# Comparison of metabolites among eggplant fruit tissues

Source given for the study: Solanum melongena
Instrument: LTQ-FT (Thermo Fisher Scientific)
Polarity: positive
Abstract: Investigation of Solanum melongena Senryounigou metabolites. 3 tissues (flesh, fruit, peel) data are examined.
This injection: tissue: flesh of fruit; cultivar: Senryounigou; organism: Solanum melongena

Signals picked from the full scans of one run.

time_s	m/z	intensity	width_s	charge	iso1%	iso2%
3374	1125.828	4.6e2	60	-	-	-
3377	717.526	6.9e2	51	-	-	-
3377	562.334	5.7e2	30	-	-	-
3377	378.049	4.1e2	93	-	-	-
3380	1123.398	4.8e2	63	-	-	-
3380	1119.659	4.7e2	57	-	-	-
3383	711.495	5.4e2	12	-	-	-
3386	561.801	3.8e2	21	-	-	-
3389	1123.622	2.2e3	42	-	-	-
3389	1124.759	2.0e3	63	-	-	-
3392	739.511	6.6e2	27	-	-	-
3392	566.351	5.4e2	24	-	-	-
3392	561.843	5.0e2	15	-	-	-
3398	1132.834	3.0e3	12	1	64	-
3398	1139.567	2.9e3	12	-	-	-
3398	1142.661	2.7e3	18	-	-	-
3398	716.522	2.6e3	18	-	-	-
3398	1134.795	1.3e3	9	-	-	-
3398	569.817	1.2e3	15	-	-	-
3398	569.806	1.1e3	15	-	-	-
3401	745.503	2.7e3	17	-	-	-
3401	714.509	9.5e2	14	-	-	-
3404	1103.756	4.9e2	26	-	-	-
